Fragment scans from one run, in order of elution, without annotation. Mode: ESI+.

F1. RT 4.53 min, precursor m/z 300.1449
pk 80.026 34;
pk 193.162 343;
pk 199.190 58;
pk 213.086 36;
pk 218.040 46;
pk 224.123 40;
pk 236.280 36;
pk 240.118 179;
pk 240.984 87;
pk 242.109 51;
pk 258.151 73;
pk 259.028 33;
pk 263.974 73;
pk 268.283 42;
pk 282.242 1000;
pk 283.155 391

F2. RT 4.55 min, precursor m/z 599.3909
pk 166.121 85;
pk 184.125 201;
pk 202.136 31;
pk 216.106 569;
pk 216.923 54;
pk 242.171 36;
pk 298.199 1000;
pk 299.120 65;
pk 302.204 244;
pk 385.385 819;
pk 386.291 36;
pk 406.303 34;
pk 411.286 56;
pk 416.340 402;
pk 459.454 53;
pk 467.363 572;
pk 499.372 322;
pk 517.557 50;
pk 538.567 53;
pk 541.071 74;
pk 542.198 34;
pk 581.523 85;
pk 582.458 44;
pk 591.089 71

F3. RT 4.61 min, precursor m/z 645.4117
pk 191.045 138;
pk 242.302 78;
pk 347.355 79;
pk 357.210 243;
pk 398.274 106;
pk 459.528 104;
pk 491.275 141;
pk 515.204 98;
pk 527.055 219;
pk 529.032 264;
pk 533.022 82;
pk 544.760 165;
pk 561.052 231;
pk 572.303 123;
pk 583.239 82;
pk 585.111 120;
pk 587.068 520;
pk 593.958 83;
pk 601.243 321;
pk 601.905 83;
pk 608.720 280;
pk 609.500 95;
pk 610.474 122;
pk 625.515 92;
pk 627.590 900;
pk 628.549 1000;
pk 636.053 117;
pk 636.940 136

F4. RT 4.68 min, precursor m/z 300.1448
pk 106.138 67;
pk 126.078 38;
pk 175.191 37;
pk 193.118 53;
pk 200.062 41;
pk 212.056 39;
pk 213.209 81;
pk 223.252 68;
pk 229.207 46;
pk 230.212 52;
pk 240.204 125;
pk 241.134 55;
pk 242.297 36;
pk 243.231 37;
pk 254.291 303;
pk 259.038 53;
pk 265.269 43;
pk 275.079 32;
pk 282.303 1000;
pk 291.691 37

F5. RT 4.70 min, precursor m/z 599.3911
pk 184.099 562;
pk 202.101 49;
pk 216.102 262;
pk 298.178 1000;
pk 302.230 86;
pk 385.297 152;
pk 416.356 33;
pk 424.299 38;
pk 466.207 44;
pk 467.363 106;
pk 472.385 31;
pk 499.475 214;
pk 500.440 40;
pk 502.672 100;
pk 506.966 57;
pk 514.985 31;
pk 519.046 61;
pk 539.171 67;
pk 541.216 62;
pk 563.181 35;
pk 564.213 36;
pk 581.186 46;
pk 582.275 46;
pk 590.848 135

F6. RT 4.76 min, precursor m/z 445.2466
pk 90.990 98;
pk 149.023 82;
pk 201.888 89;
pk 204.939 147;
pk 221.138 101;
pk 300.146 288;
pk 341.021 219;
pk 359.029 211;
pk 388.198 78;
pk 405.736 97;
pk 445.244 1000

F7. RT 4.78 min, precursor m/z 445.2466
pk 221.041 31;
pk 315.124 45;
pk 327.198 61;
pk 329.049 42;
pk 333.224 42;
pk 341.292 46;
pk 363.005 60;
pk 384.712 31;
pk 387.226 131;
pk 399.381 32;
pk 400.759 40;
pk 403.258 47;
pk 403.997 68;
pk 409.166 54;
pk 427.324 182;
pk 428.455 132;
pk 429.129 1000;
pk 436.866 92

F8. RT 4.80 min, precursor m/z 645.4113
pk 265.216 71;
pk 324.270 77;
pk 358.217 127;
pk 371.271 262;
pk 428.989 303;
pk 464.153 153;
pk 485.106 337;
pk 525.427 106;
pk 527.636 120;
pk 529.184 109;
pk 557.277 99;
pk 559.578 95;
pk 570.905 162;
pk 585.189 485;
pk 586.540 385;
pk 587.417 178;
pk 588.274 160;
pk 589.311 87;
pk 601.109 223;
pk 602.851 131;
pk 609.053 211;
pk 609.998 177;
pk 614.371 75;
pk 617.347 98;
pk 626.734 215;
pk 627.624 721;
pk 628.531 1000;
pk 634.213 142

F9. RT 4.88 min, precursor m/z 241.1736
pk 100.112 212;
pk 142.069 9;
pk 159.096 14;
pk 241.174 1000

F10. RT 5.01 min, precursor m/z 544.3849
pk 224.135 31;
pk 399.233 43;
pk 429.296 33;
pk 432.940 56;
pk 457.347 1000;
pk 487.229 45;
pk 508.190 71;
pk 517.681 37;
pk 526.555 109;
pk 527.467 98;
pk 533.115 137

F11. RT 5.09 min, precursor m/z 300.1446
pk 100.047 32;
pk 106.047 74;
pk 183.163 41;
pk 184.215 34;
pk 193.184 63;
pk 194.042 39;
pk 207.833 47;
pk 212.086 179;
pk 213.210 30;
pk 229.282 76;
pk 230.270 59;
pk 239.227 108;
pk 241.148 103;
pk 242.103 38;
pk 253.319 100;
pk 254.286 401;
pk 255.169 111;
pk 256.070 44;
pk 258.227 42;
pk 259.199 87;
pk 265.175 80;
pk 272.250 77;
pk 282.322 1000;
pk 283.246 544;
pk 284.097 72

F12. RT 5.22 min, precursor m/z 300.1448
pk 103.111 34;
pk 106.014 92;
pk 163.080 49;
pk 184.038 62;
pk 226.083 116;
pk 228.172 37;
pk 230.182 148;
pk 236.246 103;
pk 239.182 41;
pk 240.167 235;
pk 241.018 53;
pk 242.283 120;
pk 247.189 107;
pk 253.218 113;
pk 254.188 153;
pk 255.203 95;
pk 256.159 69;
pk 258.272 90;
pk 258.990 116;
pk 265.146 67;
pk 266.306 71;
pk 272.218 212;
pk 273.286 113;
pk 282.167 1000;
pk 283.123 772;
pk 283.896 34

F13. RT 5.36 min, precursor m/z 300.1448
pk 93.080 44;
pk 212.218 114;
pk 213.207 79;
pk 240.302 134;
pk 254.109 76;
pk 256.029 33;
pk 258.094 104;
pk 259.102 36;
pk 264.258 31;
pk 271.312 42;
pk 273.341 117;
pk 274.177 47;
pk 282.318 1000;
pk 283.276 336

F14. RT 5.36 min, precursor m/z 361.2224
pk 129.018 1000;
pk 157.013 91;
pk 185.082 484;
pk 205.108 59;
pk 207.089 69;
pk 220.970 138;
pk 231.013 118;
pk 249.026 468;
pk 305.086 103;
pk 328.785 69;
pk 350.891 59;
pk 355.286 65

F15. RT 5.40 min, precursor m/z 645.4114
pk 230.160 56;
pk 314.159 100;
pk 401.462 155;
pk 433.855 146;
pk 493.270 57;
pk 526.648 94;
pk 528.065 72;
pk 529.298 107;
pk 550.114 61;
pk 563.864 78;
pk 566.359 64;
pk 572.190 67;
pk 582.832 53;
pk 585.054 304;
pk 586.122 140;
pk 587.304 453;
pk 588.443 73;
pk 599.315 83;
pk 601.369 96;
pk 606.512 71;
pk 607.578 47;
pk 609.382 106;
pk 610.463 118;
pk 615.242 55;
pk 619.073 62;
pk 627.427 625;
pk 628.595 1000;
pk 636.619 99

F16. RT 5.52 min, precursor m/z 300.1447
pk 81.096 33;
pk 130.128 47;
pk 142.925 39;
pk 149.148 46;
pk 160.155 45;
pk 170.099 44;
pk 181.073 51;
pk 202.211 38;
pk 212.190 88;
pk 219.111 62;
pk 240.214 445;
pk 254.228 43;
pk 256.310 34;
pk 258.114 98;
pk 259.109 156;
pk 265.249 69;
pk 268.171 113;
pk 281.184 93;
pk 282.244 1000

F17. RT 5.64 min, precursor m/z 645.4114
pk 258.267 54;
pk 301.264 45;
pk 359.318 49;
pk 440.984 70;
pk 459.437 63;
pk 460.526 48;
pk 483.339 152;
pk 519.302 200;
pk 527.272 114;
pk 528.552 97;
pk 529.292 131;
pk 540.747 67;
pk 563.305 115;
pk 566.232 50;
pk 577.329 58;
pk 583.693 43;
pk 585.115 71;
pk 587.231 315;
pk 588.468 115;
pk 609.415 48;
pk 610.390 90;
pk 615.042 43;
pk 625.426 47;
pk 626.922 135;
pk 627.709 560;
pk 628.567 1000;
pk 629.346 64;
pk 636.640 47

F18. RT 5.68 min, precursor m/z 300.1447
pk 98.112 38;
pk 114.970 34;
pk 154.041 35;
pk 190.215 57;
pk 193.079 31;
pk 198.200 38;
pk 208.059 44;
pk 215.931 105;
pk 217.156 31;
pk 240.069 118;
pk 242.007 39;
pk 243.073 66;
pk 254.206 137;
pk 256.154 62;
pk 258.165 61;
pk 264.178 166;
pk 268.328 49;
pk 273.319 142;
pk 282.309 1000

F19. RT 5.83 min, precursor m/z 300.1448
pk 88.096 35;
pk 198.199 42;
pk 210.195 55;
pk 236.292 35;
pk 240.215 81;
pk 241.133 123;
pk 242.135 81;
pk 247.142 36;
pk 254.309 65;
pk 279.783 55;
pk 281.316 89;
pk 282.316 1000;
pk 283.329 389;
pk 286.138 69

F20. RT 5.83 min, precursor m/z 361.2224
pk 128.954 64;
pk 129.018 1000;
pk 132.138 70;
pk 185.081 527;
pk 212.950 44;
pk 220.971 79;
pk 226.124 39;
pk 231.014 185;
pk 231.968 39;
pk 249.025 301;
pk 297.182 44;
pk 305.088 61;
pk 319.011 86;
pk 320.018 68

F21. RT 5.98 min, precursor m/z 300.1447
pk 88.062 45;
pk 106.034 118;
pk 108.938 36;
pk 204.008 53;
pk 213.148 35;
pk 230.168 32;
pk 236.755 40;
pk 240.251 104;
pk 242.181 60;
pk 253.236 35;
pk 265.265 37;
pk 272.320 59;
pk 273.327 93;
pk 282.272 1000;
pk 283.201 524

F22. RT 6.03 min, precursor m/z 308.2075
pk 102.112 121;
pk 129.049 509;
pk 144.072 48;
pk 171.117 687;
pk 176.117 1000;
pk 218.125 791;
pk 218.892 37;
pk 290.170 94

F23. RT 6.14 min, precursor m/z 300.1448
pk 106.123 275;
pk 116.116 36;
pk 160.026 59;
pk 169.046 44;
pk 174.123 60;
pk 199.101 283;
pk 199.941 106;
pk 212.204 339;
pk 213.245 37;
pk 225.178 130;
pk 228.152 37;
pk 240.266 41;
pk 241.037 37;
pk 242.281 93;
pk 252.221 43;
pk 254.307 484;
pk 255.245 205;
pk 257.268 38;
pk 258.243 106;
pk 258.859 121;
pk 264.267 187;
pk 271.238 98;
pk 272.187 126;
pk 273.325 68;
pk 277.002 194;
pk 280.251 62;
pk 282.208 1000;
pk 283.168 685

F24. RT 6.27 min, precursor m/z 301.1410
pk 245.079 7;
pk 301.143 1000

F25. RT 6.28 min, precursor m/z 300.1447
pk 300.076 6;
pk 300.145 1000;
pk 300.219 6;
pk 300.248 6;
pk 300.290 105

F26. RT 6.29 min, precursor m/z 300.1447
pk 100.017 86;
pk 128.007 89;
pk 152.141 66;
pk 158.163 55;
pk 199.925 97;
pk 230.264 92;
pk 239.202 41;
pk 240.195 73;
pk 241.188 88;
pk 243.236 51;
pk 245.161 39;
pk 257.127 87;
pk 273.323 132;
pk 282.296 1000;
pk 283.169 483

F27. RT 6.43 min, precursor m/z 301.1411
pk 245.079 8;
pk 301.143 1000

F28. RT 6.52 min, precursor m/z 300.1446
pk 300.076 5;
pk 300.145 1000;
pk 300.208 5;
pk 300.218 7;
pk 300.246 8;
pk 300.289 89

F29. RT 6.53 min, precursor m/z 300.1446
pk 132.059 61;
pk 141.082 34;
pk 163.076 46;
pk 164.162 134;
pk 172.207 55;
pk 199.175 157;
pk 207.254 60;
pk 226.228 75;
pk 228.174 35;
pk 229.235 66;
pk 240.215 130;
pk 250.286 34;
pk 255.113 124;
pk 256.232 120;
pk 258.081 78;
pk 271.046 53;
pk 274.002 44;
pk 282.353 1000;
pk 283.286 384;
pk 284.313 131

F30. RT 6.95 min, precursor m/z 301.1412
pk 245.080 11;
pk 301.143 1000

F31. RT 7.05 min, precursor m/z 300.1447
pk 300.072 5;
pk 300.145 1000;
pk 300.218 7;
pk 300.290 122

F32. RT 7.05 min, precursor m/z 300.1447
pk 124.044 90;
pk 174.095 121;
pk 219.187 88;
pk 234.174 41;
pk 239.273 64;
pk 240.063 39;
pk 242.121 167;
pk 251.092 44;
pk 254.295 226;
pk 258.254 136;
pk 265.298 144;
pk 268.227 30;
pk 273.241 57;
pk 281.304 31;
pk 282.284 1000;
pk 283.293 244

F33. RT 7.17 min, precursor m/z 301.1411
pk 245.079 10;
pk 301.143 1000

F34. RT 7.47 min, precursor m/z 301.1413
pk 245.079 13;
pk 301.143 1000

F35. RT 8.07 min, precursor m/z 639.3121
pk 337.024 32;
pk 338.028 37;
pk 393.089 40;
pk 394.091 82;
pk 395.093 71;
pk 526.184 163;
pk 527.187 333;
pk 582.248 199;
pk 583.251 1000;
pk 639.313 127

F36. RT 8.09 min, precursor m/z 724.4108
pk 184.196 71;
pk 416.429 67;
pk 476.363 74;
pk 517.479 250;
pk 544.489 74;
pk 562.547 87;
pk 574.441 334;
pk 604.419 163;
pk 606.258 168;
pk 608.451 145;
pk 614.633 70;
pk 618.059 174;
pk 621.313 265;
pk 626.568 113;
pk 637.485 1000;
pk 638.455 438;
pk 659.104 175;
pk 663.314 83;
pk 664.433 95;
pk 666.058 258;
pk 666.703 140;
pk 675.302 110;
pk 680.023 97;
pk 682.556 104;
pk 688.321 217;
pk 706.604 492;
pk 707.630 899;
pk 708.672 74

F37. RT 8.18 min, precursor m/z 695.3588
pk 184.119 59;
pk 284.128 109;
pk 307.358 199;
pk 308.235 222;
pk 430.931 47;
pk 507.794 94;
pk 527.244 37;
pk 529.528 84;
pk 536.425 93;
pk 575.553 46;
pk 576.968 44;
pk 579.391 55;
pk 592.338 41;
pk 597.678 49;
pk 598.348 38;
pk 606.187 74;
pk 608.440 59;
pk 610.320 55;
pk 634.501 234;
pk 635.225 85;
pk 637.500 296;
pk 649.558 51;
pk 659.334 217;
pk 664.097 81;
pk 669.248 44;
pk 677.572 375;
pk 678.625 1000;
pk 687.139 55

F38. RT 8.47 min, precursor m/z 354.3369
pk 88.115 68;
pk 103.077 99;
pk 123.061 36;
pk 172.187 63;
pk 173.175 37;
pk 175.120 94;
pk 222.845 37;
pk 239.210 42;
pk 241.099 51;
pk 253.268 39;
pk 254.225 89;
pk 255.143 32;
pk 263.145 65;
pk 266.967 138;
pk 270.323 43;
pk 277.263 39;
pk 285.094 76;
pk 294.338 53;
pk 295.279 438;
pk 296.081 48;
pk 296.909 67;
pk 298.329 66;
pk 311.992 38;
pk 318.096 80;
pk 319.339 70;
pk 336.340 1000;
pk 338.073 61

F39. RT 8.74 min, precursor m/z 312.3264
pk 88.000 52;
pk 96.072 47;
pk 119.159 44;
pk 123.056 51;
pk 144.012 64;
pk 197.039 78;
pk 199.211 71;
pk 207.042 132;
pk 220.009 57;
pk 225.152 336;
pk 235.181 36;
pk 238.068 70;
pk 239.269 143;
pk 252.225 278;
pk 253.159 74;
pk 257.256 78;
pk 258.070 54;
pk 267.286 76;
pk 269.993 59;
pk 276.197 123;
pk 277.122 45;
pk 280.296 140;
pk 283.244 44;
pk 284.332 65;
pk 294.224 1000;
pk 295.304 826

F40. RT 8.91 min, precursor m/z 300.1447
pk 105.970 34;
pk 199.070 42;
pk 282.269 1000;
pk 283.153 203

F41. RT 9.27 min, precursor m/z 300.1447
pk 119.000 89;
pk 171.036 77;
pk 172.184 100;
pk 199.020 61;
pk 202.015 205;
pk 211.208 64;
pk 213.162 171;
pk 222.876 92;
pk 226.283 249;
pk 228.234 81;
pk 236.294 83;
pk 239.994 356;
pk 244.198 171;
pk 256.312 86;
pk 268.295 179;
pk 283.279 1000;
pk 283.918 117

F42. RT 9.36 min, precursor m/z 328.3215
pk 106.087 33;
pk 117.049 92;
pk 160.148 53;
pk 218.126 51;
pk 230.951 32;
pk 251.152 69;
pk 252.110 35;
pk 253.160 53;
pk 254.240 54;
pk 268.325 105;
pk 283.304 99;
pk 286.308 235;
pk 292.296 46;
pk 301.361 114;
pk 310.258 1000;
pk 311.210 329;
pk 328.326 629

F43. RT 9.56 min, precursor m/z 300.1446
pk 106.052 101;
pk 112.080 73;
pk 142.167 49;
pk 176.944 52;
pk 183.152 50;
pk 190.055 52;
pk 213.233 35;
pk 229.271 41;
pk 241.929 48;
pk 244.823 126;
pk 272.248 64;
pk 273.320 267;
pk 282.252 1000;
pk 283.280 439;
pk 283.932 48

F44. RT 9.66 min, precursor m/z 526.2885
pk 167.980 227;
pk 465.236 1000;
pk 483.247 40;
pk 526.289 611

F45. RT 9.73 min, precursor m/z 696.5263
pk 171.130 444;
pk 227.192 1000;
pk 359.289 32;
pk 635.144 43;
pk 660.199 61;
pk 679.578 136

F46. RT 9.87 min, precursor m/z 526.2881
pk 133.087 32;
pk 167.980 227;
pk 465.236 1000;
pk 483.246 46;
pk 526.289 645

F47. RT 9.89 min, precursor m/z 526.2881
pk 167.957 33;
pk 327.295 38;
pk 341.340 39;
pk 465.286 1000;
pk 466.277 135;
pk 467.278 39;
pk 468.450 30;
pk 490.310 67;
pk 508.383 255;
pk 509.539 217

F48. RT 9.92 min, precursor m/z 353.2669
pk 171.121 11;
pk 172.124 9;
pk 173.117 11;
pk 174.120 8;
pk 353.267 1000

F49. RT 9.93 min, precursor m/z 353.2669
pk 111.016 36;
pk 146.131 54;
pk 170.179 50;
pk 172.127 160;
pk 173.062 255;
pk 183.018 48;
pk 218.036 164;
pk 219.189 220;
pk 220.140 219;
pk 221.154 83;
pk 227.174 44;
pk 233.199 74;
pk 247.314 69;
pk 248.236 33;
pk 261.145 65;
pk 265.317 70;
pk 266.197 85;
pk 279.239 112;
pk 280.884 38;
pk 293.257 84;
pk 295.034 87;
pk 317.306 139;
pk 321.266 40;
pk 324.395 62;
pk 334.359 119;
pk 335.261 1000;
pk 336.319 193;
pk 344.847 47

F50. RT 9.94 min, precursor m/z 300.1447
pk 106.071 44;
pk 123.046 93;
pk 144.164 51;
pk 187.159 79;
pk 200.077 34;
pk 212.120 95;
pk 213.065 64;
pk 241.162 77;
pk 243.100 49;
pk 256.244 69;
pk 258.192 83;
pk 273.267 217;
pk 282.239 1000;
pk 283.212 454

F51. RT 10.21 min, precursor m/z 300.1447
pk 155.133 36;
pk 158.175 58;
pk 169.053 55;
pk 170.973 85;
pk 185.196 43;
pk 240.068 37;
pk 241.939 76;
pk 255.192 152;
pk 258.251 61;
pk 259.053 42;
pk 264.202 33;
pk 265.166 187;
pk 268.248 53;
pk 272.277 69;
pk 282.154 1000;
pk 283.141 198

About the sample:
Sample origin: Homo sapiens
Acquired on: LTQ Orbitrap Velos
Sample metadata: strain: Huh7 cell line; time: 72 h; dose: 30 uM; material: cultured cells (lipid extract); method: positive ion mode lipidomics, LC-MS/MS
Project: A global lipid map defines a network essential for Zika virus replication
